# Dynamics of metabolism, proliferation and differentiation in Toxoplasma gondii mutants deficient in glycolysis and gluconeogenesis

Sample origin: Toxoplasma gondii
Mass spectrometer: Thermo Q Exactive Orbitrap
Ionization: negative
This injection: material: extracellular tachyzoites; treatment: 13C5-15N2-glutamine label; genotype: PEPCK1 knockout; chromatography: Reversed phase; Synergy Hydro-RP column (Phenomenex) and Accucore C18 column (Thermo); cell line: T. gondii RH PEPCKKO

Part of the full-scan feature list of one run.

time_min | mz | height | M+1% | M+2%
14.88 | 608.319 | 1.4e5 | - | -
14.88 | 856.608 | 6.7e4 | - | -
14.89 | 434.132 | 1.3e5 | - | -
14.89 | 798.526 | 6.6e4 | - | -
14.89 | 357.109 | 2.8e5 | - | -
14.90 | 555.196 | 6.1e4 | - | -
14.90 | 528.310 | 1.3e5 | - | -
14.91 | 695.393 | 1.5e5 | - | -
14.91 | 247.072 | 1.3e5 | - | -
14.91 | 584.173 | 6.7e4 | - | -
14.91 | 617.262 | 6.6e4 | - | -
14.91 | 607.232 | 1.9e5 | 32 | 32
14.92 | 502.149 | 1.4e5 | - | -
14.92 | 491.087 | 1.3e5 | - | -
14.92 | 367.136 | 1.1e5 | - | -
14.92 | 569.103 | 8.4e4 | - | -
14.92 | 328.119 | 6.6e4 | - | -
14.92 | 382.131 | 7.7e4 | - | -
14.94 | 284.114 | 7.7e4 | - | -
14.95 | 263.165 | 8.4e4 | - | -
14.95 | 425.096 | 7.8e4 | - | -
14.95 | 719.229 | 7.2e4 | - | -
14.96 | 404.151 | 2.3e5 | - | -
14.96 | 501.116 | 2.1e5 | - | -
14.96 | 617.296 | 1.5e5 | 42 | 34
14.96 | 595.314 | 1.1e5 | - | -
14.96 | 472.139 | 9.6e4 | - | -
14.96 | 576.973 | 6.9e4 | - | -
14.96 | 381.115 | 6.3e4 | - | -
14.96 | 411.287 | 6.0e4 | - | -
14.96 | 756.480 | 7.5e4 | - | -
14.98 | 614.361 | 2.2e5 | 34 | -
14.98 | 406.932 | 6.0e4 | - | -
14.99 | 264.837 | 1.7e5 | - | -
14.99 | 225.149 | 9.0e4 | - | -
14.99 | 266.834 | 1.3e5 | - | -
14.99 | 776.454 | 8.9e4 | 64 | -
14.99 | 773.534 | 6.2e4 | - | -
15.00 | 300.152 | 2.4e5 | - | -
15.00 | 423.100 | 2.3e5 | 23 | -
15.00 | 311.223 | 2.3e5 | 19 | -
15.00 | 536.253 | 2.0e5 | - | -
15.00 | 480.300 | 1.6e5 | - | -
15.00 | 831.596 | 1.0e5 | - | -
15.00 | 631.424 | 9.2e4 | - | -
15.00 | 112.998 | 6.6e4 | - | -
15.00 | 247.170 | 2.2e5 | - | -
15.00 | 262.840 | 1.2e5 | - | -
15.00 | 360.974 | 1.7e5 | - | -
15.00 | 585.292 | 7.6e4 | - | -
15.01 | 266.151 | 2.8e5 | - | -
15.01 | 314.968 | 2.6e5 | 20 | 28
15.01 | 333.135 | 1.5e5 | - | -
15.01 | 350.945 | 8.8e4 | - | -
15.01 | 406.310 | 6.5e4 | - | -
15.01 | 362.971 | 6.2e4 | - | -
15.01 | 682.257 | 6.0e4 | - | -
15.01 | 312.971 | 2.6e5 | - | -
15.01 | 428.961 | 1.7e5 | - | -
15.01 | 426.964 | 1.6e5 | - | -
15.01 | 358.976 | 1.6e5 | - | -
15.01 | 416.339 | 1.4e5 | - | -
15.01 | 399.984 | 1.1e5 | - | -
15.01 | 397.987 | 1.1e5 | - | -
15.01 | 221.154 | 8.3e4 | - | -
15.02 | 323.107 | 6.6e4 | - | -
15.04 | 139.075 | 1.2e5 | - | -
15.04 | 209.081 | 6.5e4 | - | -
15.04 | 130.050 | 6.1e4 | - | -
15.06 | 356.115 | 1.4e5 | - | -
15.06 | 185.962 | 8.7e4 | - | -
15.06 | 329.270 | 7.4e4 | - | -
15.08 | 595.967 | 1.2e5 | - | -
15.10 | 587.375 | 6.1e4 | - | -
15.11 | 447.256 | 2.6e5 | - | -
15.11 | 361.998 | 2.1e5 | - | -
15.11 | 227.092 | 7.4e4 | - | -
15.12 | 577.345 | 9.1e4 | - | -
15.12 | 626.385 | 7.8e4 | - | -
15.12 | 369.127 | 6.7e4 | - | -
15.12 | 570.327 | 6.5e4 | - | -
15.12 | 284.114 | 6.5e4 | - | -
15.13 | 692.293 | 1.3e5 | - | -
15.13 | 365.231 | 7.4e4 | - | -
15.13 | 579.343 | 6.3e4 | - | -
15.13 | 423.295 | 6.0e4 | - | -
15.13 | 255.160 | 6.0e4 | - | -
15.14 | 125.060 | 9.1e4 | - | -
15.14 | 448.259 | 6.3e4 | - | -
15.15 | 596.336 | 2.3e5 | 40 | -
15.15 | 215.075 | 9.3e4 | - | -
15.15 | 443.244 | 6.2e4 | - | -
15.15 | 957.632 | 7.9e4 | - | -
15.15 | 531.306 | 6.1e4 | - | -
15.16 | 624.306 | 3.1e5 | 35 | -
15.16 | 616.362 | 1.2e5 | - | -
15.16 | 370.243 | 9.5e4 | - | -
15.16 | 438.288 | 7.3e4 | - | -
15.16 | 532.300 | 7.1e4 | - | -
15.16 | 504.271 | 3.4e5 | - | -
